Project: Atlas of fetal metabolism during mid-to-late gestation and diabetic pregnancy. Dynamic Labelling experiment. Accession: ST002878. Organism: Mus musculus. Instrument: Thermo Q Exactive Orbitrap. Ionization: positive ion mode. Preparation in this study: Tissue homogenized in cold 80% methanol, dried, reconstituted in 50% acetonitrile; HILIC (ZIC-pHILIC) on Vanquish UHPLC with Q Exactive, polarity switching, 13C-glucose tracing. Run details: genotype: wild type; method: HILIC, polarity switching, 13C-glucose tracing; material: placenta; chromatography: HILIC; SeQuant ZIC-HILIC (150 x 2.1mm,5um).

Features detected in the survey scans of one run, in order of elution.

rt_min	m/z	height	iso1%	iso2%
15.98	351.0980	6.4e3	-	-
15.98	662.6786	6.4e3	-	-
15.98	184.0730	6.3e3	-	-
15.98	898.5468	6.3e3	-	-
15.98	776.5447	5.6e3	-	-
15.98	874.5020	5.6e3	-	-
15.98	630.6005	5.5e3	-	-
15.98	236.8376	5.2e3	-	-
15.98	228.8853	5.2e3	-	-
15.98	197.1533	4.3e3	-	-
15.98	206.0246	4.0e3	-	-
16.04	414.7426	4.7e4	-	-
16.04	332.1612	4.7e4	20	-
16.04	514.6988	3.2e4	-	-
16.04	576.6987	3.1e4	-	-
16.04	454.6962	2.3e4	-	-
16.04	552.6542	2.2e4	-	-
16.04	574.6365	2.2e4	-	-
16.04	176.8816	2.2e4	-	-
16.04	590.6101	2.1e4	-	-
16.04	714.6095	1.9e4	-	-
16.04	508.6644	1.9e4	-	-
16.04	516.6967	1.7e4	23	-
16.04	676.6537	1.7e4	-	-
16.04	554.6525	1.6e4	-	-
16.04	200.9207	1.6e4	-	-
16.04	578.6965	1.5e4	-	-
16.04	318.7825	1.4e4	-	-
16.04	576.6345	1.4e4	-	-
16.04	736.5926	1.4e4	-	-
16.04	814.5672	1.4e4	-	-
16.04	616.6522	1.3e4	-	-
16.04	776.6099	1.3e4	-	-
16.04	698.6368	1.3e4	-	-
16.04	277.0942	1.2e4	-	-
16.04	678.6527	1.2e4	-	-
16.04	288.0061	1.2e4	-	-
16.04	378.7847	1.2e4	-	-
16.04	94.9325	1.1e4	-	-
16.04	836.5483	1.1e4	-	-
16.04	510.6623	1.1e4	-	-
16.04	250.0638	1.0e4	-	-
16.04	250.0617	9.7e3	-	-
16.04	816.5646	9.6e3	-	-
16.04	716.6084	9.4e3	-	-
16.04	140.9173	9.3e3	-	-
16.04	712.5469	9.0e3	-	-
16.04	738.5917	8.5e3	-	-
16.04	638.6991	8.3e3	-	-
16.04	690.5646	7.6e3	-	-
16.04	638.6350	7.5e3	-	-
16.04	374.7488	7.3e3	-	-
16.04	838.5462	7.3e3	-	-
16.04	478.7408	7.1e3	-	-
16.04	714.5440	6.9e3	-	-
16.04	460.7681	6.4e3	-	-
16.04	525.6891	6.0e3	-	-
16.04	676.5894	5.7e3	-	-
16.04	614.6251	5.5e3	-	-
16.04	254.0441	5.0e3	-	-
16.10	138.9192	6.2e4	-	-
16.10	536.6806	2.2e4	31	47
16.10	636.6365	1.4e4	-	-
16.10	562.7227	7.4e3	-	-
16.10	820.5725	6.5e3	-	-
16.10	556.6533	5.6e3	-	-
16.10	722.6158	4.7e3	-	-
16.10	110.0966	3.8e3	-	-
16.10	616.6251	3.8e3	-	-
16.10	505.6795	3.8e3	-	-
16.15	558.6625	2.0e4	-	-
16.15	476.7168	1.8e4	-	-
16.15	758.5720	7.9e3	-	-
16.15	351.1305	6.8e3	-	-
16.15	698.5717	6.7e3	-	-
16.15	277.1790	3.6e3	-	-
16.21	282.8389	1.1e5	-	-
16.21	338.8051	6.6e4	-	-
16.21	420.7506	3.8e4	-	-
16.21	340.8034	2.0e4	-	-
16.21	542.6887	1.9e4	-	-
16.21	382.7947	1.9e4	-	-
16.21	460.7428	1.8e4	-	-
16.21	520.7066	1.6e4	-	-
16.21	482.7509	1.5e4	-	-
16.21	422.7487	1.3e4	-	-
16.21	224.1274	3.5e3	-	-
16.21	200.1279	3.2e3	-	-
16.27	322.8312	7.7e4	-	-
16.27	200.8936	5.0e4	-	-
16.27	388.8028	3.8e4	-	-
16.27	404.7768	3.5e4	-	-
16.27	284.8369	2.4e4	-	-
16.27	112.1082	7.5e3	-	-
16.32	266.8650	1.1e5	-	-
16.32	306.8573	7.4e4	-	-
16.32	184.9197	5.4e4	-	-
16.32	372.8289	4.6e4	-	-
16.32	412.8213	2.8e4	-	-
16.32	228.0061	1.6e4	-	-
16.32	268.8631	1.5e4	-	-
16.32	196.9379	1.2e4	-	-
16.32	156.9453	6.0e3	-	-
16.32	182.9486	5.7e3	-	-
16.32	312.0244	4.9e3	-	-
16.32	267.9985	4.7e3	-	-
16.32	286.2733	3.5e3	-	-
16.38	250.8912	1.2e5	-	-
16.38	290.8835	9.7e4	-	-
16.38	356.8550	5.3e4	-	-
16.38	478.7932	1.7e4	-	-
16.38	334.8734	1.0e4	-	-
16.38	224.9118	7.4e3	-	-
16.38	252.8892	7.2e3	-	-
16.38	418.8551	7.0e3	-	-
16.38	180.9038	6.4e3	-	-
16.38	292.8818	4.8e3	-	-
16.38	316.8703	4.7e3	-	-
16.38	218.9069	4.2e3	-	-
16.38	338.8522	4.0e3	-	-
16.38	203.1066	3.8e3	-	-
16.38	79.0248	3.2e3	-	-
16.38	183.1379	3.2e3	-	-
16.44	396.8477	3.2e4	-	-
16.44	462.8189	1.9e4	-	-
16.44	568.7826	1.0e4	-	-
16.44	502.8112	9.7e3	-	-
16.44	440.8370	7.4e3	-	-
16.44	202.8854	6.5e3	-	-
16.44	282.8703	4.4e3	-	-
16.44	524.8184	3.8e3	-	-
16.44	212.1143	3.7e3	-	-
16.44	236.9213	3.2e3	-	-
16.50	318.8994	1.3e4	-	-
16.50	128.9585	6.6e3	-	-
16.50	608.7744	5.0e3	-	-
16.50	546.8004	4.1e3	-	-
16.50	138.0660	3.3e3	-	-
16.50	262.1432	3.1e3	-	-
16.50	263.0820	2.9e3	-	-
16.55	380.8735	3.8e4	-	-
16.55	446.8451	2.6e4	-	-
16.55	424.8630	1.0e4	-	-
16.55	266.8962	7.2e3	-	-
16.55	467.9859	5.1e3	-	-
16.55	508.8452	4.6e3	-	-
16.55	84.0813	4.2e3	-	-
16.55	272.9144	4.0e3	-	-
16.55	133.1011	4.0e3	-	-
16.55	288.1435	3.5e3	-	-
16.55	244.1327	3.3e3	-	-
16.55	110.0966	3.2e3	-	-
16.61	340.8812	7.2e4	4	-
16.61	262.9121	5.8e3	-	-
16.61	530.8265	5.1e3	-	-
16.61	592.8008	4.8e3	-	-
16.61	592.8266	4.5e3	-	-
16.61	252.9278	4.2e3	-	-
16.61	570.8455	4.0e3	-	-
16.61	658.7711	3.7e3	-	-
16.61	614.8088	3.2e3	-	-
16.61	159.0763	3.0e3	-	-
16.67	168.9458	8.4e4	-	-
16.67	180.9638	2.6e4	-	-
16.67	186.9117	1.7e4	-	-
16.67	486.8375	1.3e4	-	-
16.67	208.9386	1.2e4	-	-
16.67	552.8092	1.1e4	-	-
16.67	119.0855	8.0e3	-	-
16.67	314.9020	5.0e3	-	-
16.67	229.1990	3.8e3	-	-
16.67	182.1173	2.9e3	-	-
16.67	88.0219	2.7e3	-	-
16.73	226.9040	1.5e4	-	-
16.73	357.9886	1.1e4	-	-
16.73	402.0145	5.1e3	-	-
16.73	332.8677	5.0e3	-	-
16.73	206.9429	5.0e3	-	-
16.73	296.9175	3.9e3	-	-
16.73	472.8336	3.9e3	-	-
16.73	283.2817	3.8e3	-	-
16.73	528.8012	3.7e3	-	-
16.73	197.1281	3.4e3	-	-
16.78	296.0508	1.5e4	-	-
16.78	402.8814	8.7e3	-	-
16.78	286.9275	6.3e3	-	-
16.78	423.9597	5.5e3	-	-
16.78	344.8876	4.0e3	-	-
16.78	275.9130	3.8e3	-	-
16.78	486.8628	3.7e3	-	-
16.78	594.7724	3.6e3	-	-
16.78	588.7656	3.4e3	-	-
16.78	314.1783	3.4e3	-	-
16.78	186.2215	3.3e3	-	-
16.78	108.0446	2.5e3	-	-
16.84	252.0246	1.8e4	-	-
16.84	362.0223	1.1e4	-	-
16.84	128.9484	6.6e3	-	-
16.84	235.9208	5.5e3	-	-
16.84	550.8094	5.2e3	-	-
16.84	572.7908	4.7e3	-	-
16.84	566.7847	4.1e3	-	-
16.84	185.1171	3.6e3	-	-
16.84	155.1177	3.6e3	-	-
16.84	90.0553	3.4e3	-	-
16.84	124.0870	3.3e3	-	-
16.84	261.1589	2.9e3	-	-
16.90	317.9962	1.0e4	-	-
16.90	112.1082	7.9e3	-	-
16.90	466.8271	7.1e3	-	-
16.90	156.1381	4.2e3	-	-
16.90	255.0684	3.6e3	-	-
16.90	131.1623	3.5e3	-	-
16.90	370.1850	3.4e3	-	-
16.90	244.1903	3.0e3	-	-
16.95	266.9141	1.1e4	-	-
16.95	112.1090	5.9e3	-	-
16.95	306.9015	4.5e3	-	-
16.95	137.1323	4.4e3	-	-
16.95	212.0612	3.9e3	-	-
16.95	279.1005	2.7e3	-	-
17.01	284.9197	6.0e3	-	-
17.01	376.8370	3.5e3	-	-
17.01	265.9177	3.4e3	-	-
17.07	322.8785	9.9e3	-	-
17.07	238.1794	4.4e3	-	-
17.07	278.2015	4.3e3	-	-
17.07	171.1013	4.2e3	-	-
17.12	164.9298	2.2e4	-	-
17.12	181.9385	9.7e3	-	-
17.12	280.8634	3.5e3	-	-
17.12	133.1010	3.4e3	-	-
17.12	114.1189	3.3e3	-	-
17.12	384.8791	3.3e3	-	-
17.12	186.1850	3.2e3	-	-
17.12	356.8907	3.1e3	-	-
17.18	130.0498	4.9e3	-	-
17.18	193.1583	4.2e3	-	-
17.18	382.8759	3.9e3	-	-
17.18	157.1221	3.4e3	-	-
17.18	105.0701	3.0e3	-	-
17.24	362.8968	1.6e4	-	-
17.24	136.1119	3.9e3	-	-
17.24	123.9644	3.1e3	-	-
17.24	320.8558	2.5e3	-	-
17.29	202.9334	9.1e3	-	-
17.29	256.0583	7.0e3	-	-
17.29	148.0966	5.0e3	-	-
17.29	164.9203	4.2e3	-	-
17.29	137.0708	3.7e3	-	-
17.29	332.1844	3.6e3	-	-
17.29	484.8379	3.4e3	-	-
17.29	143.0701	3.3e3	-	-
17.29	212.0713	3.3e3	-	-
17.29	168.1017	3.1e3	-	-
17.29	151.0864	3.0e3	-	-
17.29	146.1174	2.5e3	-	-
17.35	366.8687	8.1e3	-	-
17.35	488.8092	6.7e3	-	-
17.35	382.8445	6.7e3	-	-
17.35	130.9577	6.6e3	-	-
17.35	240.9179	4.7e3	-	-
17.35	252.9278	3.8e3	-	-
17.35	375.1878	3.6e3	-	-
17.35	93.0702	3.6e3	-	-
17.41	422.8379	7.1e3	-	-
17.41	388.8504	6.1e3	-	-
17.41	113.1093	3.5e3	-	-
17.41	120.0809	2.9e3	-	-
17.46	163.0388	4.4e3	-	-
17.46	159.0762	2.9e3	-	-
17.52	153.0657	3.6e3	-	-
17.52	140.1068	3.3e3	-	-
17.52	288.8959	2.9e3	-	-
17.57	215.0765	7.1e3	-	-
17.57	234.0886	4.3e3	-	-
17.57	242.9068	4.0e3	-	-
17.57	123.0666	3.5e3	-	-
17.57	616.7808	3.3e3	-	-
17.57	593.9320	2.9e3	-	-
17.63	220.9247	5.0e3	-	-
17.63	544.8042	5.0e3	-	-
17.63	136.0868	4.5e3	-	-
17.63	100.0872	3.8e3	-	-
17.69	142.9479	1.3e4	-	-
17.69	482.8019	4.4e3	-	-
17.69	478.8327	3.0e3	-	-
17.69	194.1367	2.9e3	-	-
17.75	112.0757	6.5e3	-	-
17.75	185.1171	3.6e3	-	-
17.75	90.0554	3.5e3	-	-
17.75	209.1538	3.2e3	-	-
17.75	353.9198	2.7e3	-	-
17.80	213.0940	2.7e4	-	-
17.80	316.1875	1.7e4	-	-
17.80	300.8843	4.6e3	-	-
17.80	200.1643	4.2e3	-	-
17.80	138.0912	4.2e3	-	-
17.80	262.1428	3.6e3	-	-
17.80	183.1379	3.6e3	-	-
17.80	181.0970	3.3e3	-	-
17.86	422.8635	1.7e4	-	-
17.86	177.1272	4.5e3	-	-
17.86	291.1694	3.9e3	-	-
17.86	238.1793	3.7e3	-	-
17.86	116.1071	3.6e3	-	-
17.86	124.0870	2.9e3	-	-
17.92	158.0963	3.6e3	-	-
17.92	286.2733	3.1e3	-	-
17.92	136.1119	3.0e3	-	-
17.92	123.9643	2.9e3	-	-
17.92	542.8131	2.8e3	-	-
17.92	216.0947	2.4e3	-	-
17.97	400.8558	1.5e4	-	-
17.97	240.9299	1.1e4	-	-
17.97	444.8455	9.8e3	-	-
17.97	243.9359	4.2e3	-	-
17.97	197.1282	3.7e3	-	-
17.97	317.1908	3.7e3	-	-
17.97	200.9382	3.5e3	-	-
17.97	186.1488	3.2e3	-	-
17.97	110.0967	2.9e3	-	-
18.03	162.9531	5.5e3	-	-
18.03	173.0919	4.1e3	-	-
18.03	84.0813	3.4e3	-	-
18.09	113.1092	3.9e3	-	-
18.09	332.1844	3.5e3	-	-
18.09	214.1793	2.8e3	-	-
18.09	272.9146	2.7e3	-	-
18.15	528.8275	4.1e3	-	-
18.15	157.1222	3.4e3	-	-
18.15	210.1853	3.3e3	-	-
18.15	266.8963	3.3e3	-	-
18.15	376.8369	3.3e3	-	-
18.15	261.1591	3.0e3	-	-
18.15	244.1903	2.7e3	-	-
18.20	460.8216	9.2e3	-	-
18.20	147.1126	4.5e3	-	-
18.20	404.8576	4.5e3	-	-
18.20	153.0657	3.1e3	-	-
18.26	183.1379	3.6e3	-	-
18.26	291.1696	3.0e3	-	-
18.26	124.0968	2.8e3	-	-
18.32	202.0682	1.6e4	-	-
18.32	140.9589	5.2e3	-	-
18.32	278.2016	2.9e3	-	-
18.37	382.8757	4.3e3	-	-
18.43	155.1177	3.2e3	-	-
18.48	112.1162	4.8e3	-	-
18.48	126.0547	4.0e3	-	-
18.48	117.0911	3.6e3	-	-
18.48	361.8628	2.4e3	-	-
18.54	218.9361	4.9e3	-	-
18.54	81.0452	4.0e3	-	-
18.54	263.0820	3.9e3	-	-
18.54	152.1068	3.7e3	-	-
18.54	136.1119	3.7e3	-	-
18.54	194.1367	3.2e3	-	-
18.54	159.0762	3.2e3	-	-
18.54	209.1538	2.9e3	-	-
18.54	131.0814	2.7e3	-	-
18.59	137.0248	4.0e3	-	-
18.59	184.0730	3.2e3	-	-
18.59	279.1006	3.2e3	-	-
18.59	594.8059	3.1e3	-	-
18.59	294.0555	2.8e3	-	-
18.65	229.1991	3.5e3	-	-
18.70	112.0759	6.5e3	-	-
18.70	162.0759	5.0e3	-	-
18.70	113.0904	4.7e3	-	-
18.70	126.0548	4.6e3	-	-
18.70	209.0596	4.4e3	-	-
18.70	81.0259	3.7e3	-	-
18.70	462.8554	3.7e3	-	-
18.70	195.1378	3.6e3	-	-
18.70	454.8138	3.1e3	-	-
18.70	131.1623	3.1e3	-	-
18.82	212.1182	3.7e3	-	-
18.82	78.9562	3.3e3	-	-
18.82	264.1587	2.8e3	-	-
18.87	189.1787	2.2e4	-	-
18.87	298.9223	5.8e3	-	-
18.87	550.8101	2.7e3	-	-
18.93	344.8875	5.3e3	-	-
18.93	322.9044	4.1e3	-	-
18.93	208.9386	3.6e3	-	-
18.93	261.1589	3.3e3	-	-
18.93	137.0595	3.0e3	-	-
18.98	378.8739	2.0e4	21	-
18.98	112.0756	7.0e3	-	-
18.98	143.0701	3.9e3	-	-
18.98	100.0873	3.4e3	-	-
18.98	140.1068	3.3e3	-	-
18.98	542.8139	3.3e3	-	-
18.98	222.9456	2.9e3	-	-
18.98	111.0919	2.7e3	-	-
19.04	300.8967	1.8e4	-	-
19.04	227.1022	4.5e3	-	-
19.04	200.1642	4.1e3	-	-
19.04	440.8738	3.8e3	-	-
